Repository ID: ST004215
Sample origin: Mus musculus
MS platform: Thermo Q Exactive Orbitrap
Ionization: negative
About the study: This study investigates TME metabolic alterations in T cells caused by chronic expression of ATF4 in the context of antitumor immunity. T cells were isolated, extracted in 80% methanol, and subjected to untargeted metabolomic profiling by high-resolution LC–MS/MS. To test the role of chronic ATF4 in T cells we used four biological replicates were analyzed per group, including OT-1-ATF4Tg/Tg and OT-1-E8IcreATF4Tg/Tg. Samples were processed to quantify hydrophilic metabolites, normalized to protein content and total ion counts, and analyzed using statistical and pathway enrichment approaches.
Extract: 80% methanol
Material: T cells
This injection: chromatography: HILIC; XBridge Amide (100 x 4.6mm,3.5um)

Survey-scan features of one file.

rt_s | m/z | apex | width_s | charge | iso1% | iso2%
368 | 292.0705 | 4.7e4 | 24 | - | - | -
368 | 169.8338 | 4.5e4 | 9 | - | - | -
368 | 172.8301 | 4.1e4 | 14 | - | - | -
368 | 175.0012 | 4.0e4 | 24 | - | - | -
368 | 146.0280 | 3.6e4 | 27 | - | - | -
368 | 227.0826 | 3.0e4 | 12 | - | - | -
368 | 138.0561 | 3.0e4 | 34 | - | - | -
368 | 119.0315 | 3.0e4 | 15 | - | - | -
368 | 132.0382 | 2.6e4 | 26 | - | - | -
368 | 89.9960 | 2.5e4 | 19 | - | - | -
368 | 203.0825 | 2.5e4 | 39 | - | - | -
370 | 121.0258 | 7.8e4 | 19 | - | - | -
370 | 220.9708 | 7.7e4 | 12 | - | - | -
370 | 179.0560 | 3.8e4 | 24 | - | - | -
370 | 229.1443 | 3.7e4 | 41 | - | - | -
370 | 116.0383 | 3.6e4 | 123 | - | - | -
370 | 196.0285 | 3.4e4 | 14 | - | - | -
370 | 152.0645 | 3.2e4 | 41 | - | - | -
370 | 135.0505 | 2.8e4 | 29 | - | - | -
372 | 130.2428 | 1.6e5 | 17 | - | - | -
372 | 195.0873 | 4.0e4 | 27 | - | - | -
372 | 243.0620 | 2.9e4 | 99 | - | - | -
372 | 180.0778 | 2.6e4 | 17 | - | - | -
372 | 222.9678 | 2.5e4 | 24 | - | - | -
372 | 195.0774 | 2.1e4 | 29 | - | - | -
373 | 116.9725 | 4.2e5 | 12 | - | - | -
373 | 134.9433 | 2.0e5 | 7 | - | - | -
373 | 129.0194 | 1.6e5 | 80 | - | - | -
373 | 129.9311 | 1.5e5 | 26 | - | - | -
373 | 155.9111 | 1.4e5 | 7 | - | - | -
373 | 89.0469 | 1.2e5 | 46 | - | - | -
373 | 184.8316 | 1.1e5 | 9 | - | - | -
373 | 182.8345 | 1.0e5 | 9 | - | - | -
373 | 118.9695 | 7.8e4 | 26 | - | - | -
373 | 168.8576 | 7.5e4 | 10 | - | - | -
373 | 192.9585 | 6.2e4 | 19 | - | - | -
373 | 210.9312 | 6.0e4 | 15 | - | - | -
373 | 263.1286 | 5.8e4 | 12 | - | - | -
373 | 166.8605 | 5.3e4 | 9 | - | - | -
373 | 253.1444 | 4.8e4 | 94 | - | - | -
